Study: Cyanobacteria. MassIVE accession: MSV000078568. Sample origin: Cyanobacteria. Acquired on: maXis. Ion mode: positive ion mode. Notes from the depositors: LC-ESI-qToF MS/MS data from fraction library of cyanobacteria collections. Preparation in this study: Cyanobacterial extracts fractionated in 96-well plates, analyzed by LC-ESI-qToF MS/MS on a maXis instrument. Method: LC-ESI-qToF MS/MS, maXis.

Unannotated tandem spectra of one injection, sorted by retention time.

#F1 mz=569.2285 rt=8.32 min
- high: 569.230 226.953
- mid: 362.928 567.320 393.711 430.915 567.366 177.126 525.769 308.975 176.054 313.282 386.217 414.258 294.943 294.867 494.302 234.281 292.153 524.273 187.028 352.828 458.856 525.294 182.065 282.106 298.143 360.091

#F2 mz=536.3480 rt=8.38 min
- high: 536.348
- mid: 420.215 161.097 153.056 515.095 302.070 453.844 166.081 273.800 152.050 165.090 208.078 340.089 257.100 262.918 221.034 324.193 290.245 237.110 309.157 518.289 133.096 191.108 401.812 135.122 274.129 232.081 280.099

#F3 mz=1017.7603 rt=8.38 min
- high: 520.373 521.380
- mid: 522.382 226.953
- low: 351.174 615.078 350.860 489.143 203.102 350.190 952.292 950.678 1014.443 447.018 603.827 448.306 648.754 976.382 834.385 422.149 475.181 519.028 592.162 950.831 390.999 411.217 522.585 524.091

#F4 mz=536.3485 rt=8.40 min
- high: 536.349 418.201
- mid: 208.080 421.219 420.218 427.737 470.866 428.383 533.849 533.385 401.162
- low: 155.084 468.903 468.343 265.980 534.416 193.070 422.223 135.080 204.084 344.663 532.847 292.153 317.907 404.902 176.057 309.157 422.157

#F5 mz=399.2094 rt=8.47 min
- high: 399.211
- low: 294.120 188.111 357.057 391.287 151.049 292.154 300.149 159.048 319.218 262.928 289.077 301.172 367.943 342.210 229.090 339.657 365.356 377.947 330.933 358.409 380.361 325.830 333.025 122.073 344.139 358.152 392.705

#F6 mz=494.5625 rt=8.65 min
- high: 494.565
- mid: 288.924 226.954 303.105 270.317 450.482 363.005 424.900 92.101 273.115 285.080 403.329 226.087 266.155 270.006 463.232 340.710 149.130 204.767 370.175
- low: 278.210 158.962 338.154 362.928 357.157 373.703 453.191 448.804

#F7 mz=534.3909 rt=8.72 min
- high: 534.393
- mid: 448.315 449.332
- low: 417.757 315.873 435.240 372.092 504.832 281.113 135.083 362.929 434.344 492.459 507.365 210.122 239.147 251.256 267.136 329.822 430.904 152.039 170.119 249.156 366.433 401.294 469.214 480.332 531.280

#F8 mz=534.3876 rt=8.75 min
- high: 534.391
- mid: 532.346 532.044 453.806 107.010 99.080 276.067 406.277 448.310 509.357 400.205 128.953 400.298 531.537 263.121 288.918 341.316 418.201 420.222 226.957 531.411 246.003 486.849 531.363 208.070 347.814 425.226 531.938

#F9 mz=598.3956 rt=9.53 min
- high: 598.396 430.918
- mid: 226.950 464.365 214.150 127.146 424.196 596.443 408.739 451.963 329.168 540.773 305.135 424.885 279.151 190.908 362.917 199.089 294.929 334.253 587.411 363.907 461.768 595.385

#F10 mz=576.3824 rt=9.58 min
- high: 576.385
- mid: 573.414 224.125 574.391 155.102 421.046 210.113 254.141 121.098 277.139 333.180 565.385 515.687 518.388 485.488 373.172 298.972 362.928 442.866 226.952 466.841 444.883 565.883 566.204

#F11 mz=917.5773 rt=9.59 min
- high: 789.983 226.949 748.443 607.271 814.891 446.888 292.922 315.116 913.777 416.488 548.245 866.260 288.919 650.836 682.820 242.920 515.895 404.946 580.272 636.816 235.150 442.871 874.816 132.991 582.285 599.068 439.143 566.939

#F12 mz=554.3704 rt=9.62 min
- high: 554.372
- mid: 552.394 226.955 422.840 543.380 551.356
- low: 442.753 272.195 536.510 551.884 544.881 500.226 523.171 543.899 481.139 545.504 231.130 552.461 550.928 200.960 254.141 411.940 551.640 552.595 298.164 422.681 551.007 551.241

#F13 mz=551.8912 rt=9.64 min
- high: 543.874 550.344 295.188 412.857 285.097 475.372 529.490 371.160 220.928 349.888 362.667 313.201 390.318 492.551 499.341 509.965 549.467 526.275 226.946 304.104 333.101 403.301 200.949 372.883 540.889 377.227 425.377 551.886

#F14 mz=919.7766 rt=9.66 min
- high: 226.952 789.990 268.954 917.555 447.911 313.021 802.215 551.535 442.862 522.256 306.886 662.973 588.115 834.269 315.933 242.851 679.005 818.422 503.239 565.243 155.072 677.963 790.998 827.208 545.922 545.969 566.910 916.306

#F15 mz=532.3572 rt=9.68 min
- high: 532.359
- mid: 530.522 226.949 496.343 362.829 529.378 430.905 529.773 395.225 530.422 521.860 425.184 493.120 525.622 173.085 299.175 466.944 227.117 434.899 463.261 477.357 435.206 144.072 362.924 451.387 521.364 431.911 474.209

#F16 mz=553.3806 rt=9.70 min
- high: 553.383
- mid: 551.343 188.097 551.399 439.363 251.164 140.958 487.322 254.144 356.196 476.944 397.840 189.004 538.549 306.865 99.105 509.401 551.619 151.967 187.104 272.944 278.177 313.215 518.329 535.436 472.906 543.883 264.129

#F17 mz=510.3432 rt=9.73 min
- high: 510.343 508.580
- mid: 158.967 226.945 431.064 308.887 507.853 380.776 256.267 305.953 324.372 306.890 144.080 161.074 467.180 113.059 499.372 242.286 283.315 223.152 357.267 374.885

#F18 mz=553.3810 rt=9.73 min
- high: 553.380
- mid: 551.636 551.402 551.367
- low: 467.219 133.087 139.032 272.070 543.864 546.048 509.558 473.018 296.900 540.509 550.600 417.236 551.334 484.558 486.435 534.566 357.135 550.213 286.308 330.914 256.089 487.814 510.552 515.397

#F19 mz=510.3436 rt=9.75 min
- high: 510.346 508.579
- mid: 226.951 306.894 329.247 232.129 330.244 471.798 243.167 314.233 396.297 453.788 471.090 138.031 442.916 444.863 276.169 253.864 264.860 441.890 508.355 302.180 437.242 499.847

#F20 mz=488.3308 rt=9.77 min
- high: 488.330
- mid: 226.948 144.075 131.063 442.208 228.998 370.190 437.309 377.416 470.878 477.335 486.509 357.004 485.299 104.993 352.889 232.126 486.378 439.209
- low: 394.181 301.769 426.983 350.260 477.829 362.925 485.533 140.958 216.926

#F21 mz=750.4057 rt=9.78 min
- high: 709.379 711.375 710.379 712.384
- mid: 711.445 713.387 226.951 709.818 200.957 711.201 693.335 361.277 479.211 466.230 695.362 750.398 710.000 641.177 270.863 656.307 174.029 333.264 403.169 550.026 430.905 669.373 709.574 466.539

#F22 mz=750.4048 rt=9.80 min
- high: 709.380 711.378 710.387 712.383
- mid: 226.949 693.350 158.962 712.472 214.159 316.906 713.378 355.246 444.879 685.054 244.942 359.109 709.490 709.584 727.697 106.948 598.401 545.164 648.444 653.316 708.478 345.028 508.586 425.323

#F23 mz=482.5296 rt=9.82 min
- high: 482.530 480.551
- mid: 268.302 444.031 464.509 395.767 442.242 210.121 449.075 188.099 115.108 134.981 480.829 226.254 231.260 371.179 400.245 440.963 241.194 250.002 228.264 331.964 371.152 136.970 292.214 441.338 467.327 479.263

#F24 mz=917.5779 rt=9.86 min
- high: 226.950 790.003 579.265 188.957 592.913 392.326 442.870 465.277 446.878 489.773 716.787 779.026 806.301 751.822 158.961 533.789 906.830 913.591 847.873 876.571 288.917 431.916 480.244 677.974
- mid: 495.568 568.228 606.437 718.862

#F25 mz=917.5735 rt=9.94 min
- high: 917.574 677.985 362.925 226.954 829.670 132.986 789.986 780.175 579.450 579.268 852.717 547.183 752.766 242.925 420.878 158.968 410.477 565.243 902.244 616.816 622.274 587.169 678.968 752.728 783.576 148.984 465.225 677.470

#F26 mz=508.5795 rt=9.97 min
- high: 508.582
- mid: 371.158 226.952 487.344 506.522 312.328 481.824 306.886 158.977 269.205 503.994 329.243 492.555 284.301 380.784 466.183 505.546

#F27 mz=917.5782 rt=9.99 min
- high: 226.953 639.269 534.893 917.583 159.971 565.972
- mid: 537.234 871.264 158.969 362.927 583.179 450.948 488.786 195.063 871.857 781.461 374.218 552.438 381.273 414.156 425.147 713.806 848.667 156.944 249.920 288.910 564.227 579.244

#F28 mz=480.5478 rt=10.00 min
- high: 480.550
- mid: 465.518 478.371
- low: 177.131 456.268 343.278 207.874 228.957 343.142 468.735 207.915 258.282 445.788 411.140 381.306 415.157 444.292 123.071 179.106 243.158 254.046 295.308 298.274 254.274 414.853 231.199 255.113 216.917

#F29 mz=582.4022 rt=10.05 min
- high: 582.401
- mid: 482.530 359.249 158.963 179.075 249.184 226.962
- low: 580.454 443.897 159.151 174.942 272.189 442.301 429.280 444.867 213.127 579.681 442.867 364.994 273.171 483.534 308.889

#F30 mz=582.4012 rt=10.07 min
- high: 582.402
- mid: 226.951 579.925 483.551 447.909 362.933 214.177
- low: 446.883 574.870 580.445 291.684 249.108 512.838 158.966 243.173 314.844 553.383 575.706 272.192 173.150 294.945 573.854 572.398 306.906 467.800 516.811 227.955 244.143

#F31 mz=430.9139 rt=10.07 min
- high: 226.951
- mid: 158.965 428.300 428.239 109.097 361.323 289.167 164.967 184.884 429.274 227.957 228.012 228.954 252.871 318.869 360.321 428.198 220.931 429.309 314.855 362.918 393.376 125.128 265.010 90.974 180.088 328.172 388.849

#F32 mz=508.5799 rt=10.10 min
- high: 508.581
- mid: 226.948 243.282 345.838 465.388 242.922 426.132 238.906 256.111 256.301 504.955 195.107 262.111
- low: 270.310 306.895 372.261 469.806 280.345 492.566

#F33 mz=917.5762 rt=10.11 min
- high: 226.951 566.881 454.840 364.925 715.791 150.880 135.004 917.566 523.593 564.234 580.254 294.925 402.119 158.980 507.803 534.262 677.994 838.856 915.504 441.297 524.819 640.276 485.071 499.896 236.957 410.160 481.937 677.957

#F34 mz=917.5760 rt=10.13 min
- high: 226.949 677.976 158.958 917.585 579.253 640.292 790.997 480.251 109.059 456.833 859.852 515.854 284.922 647.350 392.803 521.883 521.246 648.819 430.932 770.838 799.770 300.277 520.234 657.961 247.099 842.151 146.112 253.076

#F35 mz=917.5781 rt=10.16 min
- high: 226.950 579.257 430.908 565.249 639.279 229.104 524.833 221.079 466.527 352.906 262.927 412.926 414.237 782.813 359.969 439.147 587.551 521.333 621.281 633.530 106.948 634.903 646.869 789.997 566.888 227.961 413.262
- mid: 446.892

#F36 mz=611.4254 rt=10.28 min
- high: 611.422
- mid: 226.954 609.069 609.450 362.927 161.066 608.742 242.928 460.891 472.900 444.857 352.842 520.801 443.896 528.669 576.395 260.885 338.937 447.901 601.427 282.271 458.855 404.925 577.838

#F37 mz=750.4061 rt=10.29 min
- high: 709.381 711.379 710.383 712.383
- mid: 713.382
- low: 693.350 226.950 430.918 653.317 746.857 747.843 442.862 750.410 709.538 695.347 707.767 294.931 481.212 694.357 712.488 683.632 714.386

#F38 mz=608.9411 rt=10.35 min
- high: 200.954 282.310 226.951 606.419 337.940 606.875 389.269 496.365 360.664 605.510 376.871 243.931 472.910 573.858 475.936 336.916 447.893 400.827 423.204 439.155 334.806 442.874 515.894 561.582 252.879 362.917 458.344 173.151

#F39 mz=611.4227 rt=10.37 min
- high: 611.424
- mid: 226.950
- low: 472.904 158.960 362.926 609.429 164.119 272.195 609.078 124.082 424.310 282.315 375.262 526.813 608.792 159.964 277.132 336.926 404.904 426.284 159.143 175.130 347.787 373.175 185.025 268.967 418.297 270.978

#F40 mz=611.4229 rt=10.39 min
- high: 611.421
- mid: 609.451
- low: 226.954 608.933 608.984 289.250 540.365 608.751 607.921 472.903 582.392 200.867 156.104 600.930 609.085 609.620 200.912 270.971 609.772 336.922 404.913 576.435 243.173 277.185 305.183 309.909 343.838 388.842

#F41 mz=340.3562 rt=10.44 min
- high: 340.356
- mid: 338.339 228.081 338.109 197.228 47.999 271.325 229.161 263.127 273.181 338.252 179.040

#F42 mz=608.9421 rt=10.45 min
- high: 472.901 472.936 565.125 226.973 577.352 226.949 282.308 404.793 606.414 404.902 158.968 527.279 541.800 606.691 242.931 497.276 269.104 286.082 501.112 508.543 301.714 601.447 265.960 273.144 406.962 270.981 403.145 441.221

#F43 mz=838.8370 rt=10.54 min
- high: 226.951 430.916 566.888 634.872 702.868 703.878 158.963
- mid: 362.933 498.897 770.842 294.942 432.913 835.799 337.854 158.982 567.885 705.894 565.844 159.967 227.958 431.924 568.884 209.225 243.927 292.909 566.972 362.852 424.483

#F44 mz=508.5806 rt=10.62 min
- high: 508.582
- mid: 226.949 441.310 256.262 307.899 314.848 259.852 474.301 243.938 409.263 444.313 331.298 499.853 238.910 306.897 372.192 443.173 158.962 254.293 471.246 242.281 439.141 159.970 285.286 190.905 303.827 491.589
- low: 371.161

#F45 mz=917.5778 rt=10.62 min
- high: 917.580 639.278 579.264 226.952 552.263 430.914 580.268
- mid: 362.932 607.258 581.266 651.870 639.506 913.715 473.833 567.245 595.824 858.566 456.840 158.962 307.110 640.277 915.819 308.905 913.562 566.239 441.284 646.829 174.939

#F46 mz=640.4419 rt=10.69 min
- high: 640.441
- mid: 283.260 372.161
- low: 226.952 566.881 371.163 158.963 637.955 498.903 214.153 501.388 447.889 637.463 112.108 576.876 558.954 286.301 348.129 607.426 336.951 311.298 430.916 432.909 573.168 284.815 472.919 429.285 266.106

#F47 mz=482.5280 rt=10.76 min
- high: 480.550 482.528
- mid: 254.282 441.290 464.515 256.035 226.951 175.954 172.118 270.311 414.281 241.080 345.128 295.099 414.310 258.279 283.851 242.283 310.344 436.485 282.883 184.173 479.394
- low: 441.773

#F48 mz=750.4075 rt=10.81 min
- high: 709.379 711.377 710.382 712.380
- mid: 750.405
- low: 693.344 362.921 713.379 226.950 498.892 695.340 747.865 158.963 694.349 430.914 655.319 714.379 520.583 642.598 420.885 706.502 653.337 685.442 543.126 669.691 474.421 134.999 200.954

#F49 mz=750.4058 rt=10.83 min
- high: 709.378 711.379 710.384 712.379
- mid: 693.353 747.844 694.359 713.376 226.953 430.917 746.835 750.401
- low: 362.919 456.824 620.851 710.690 140.092 544.969 678.486 708.328 79.093 413.144 437.180 707.396 216.917 151.078 747.523 227.961

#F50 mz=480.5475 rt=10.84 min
- high: 480.549
- mid: 464.517 254.277 371.155 226.946 259.079 320.178 442.324 282.298 377.876 120.982 210.219 216.929 439.134 457.531 477.342 325.122 413.257 343.131 441.289 446.786 302.991 157.103 226.253 229.840 415.060 316.149

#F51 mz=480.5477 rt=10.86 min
- high: 480.549
- mid: 447.073 441.300 122.095 255.285 338.377 364.861 465.213 464.519 478.358 343.138 225.083 256.261 437.381 116.112 184.887
- low: 254.286
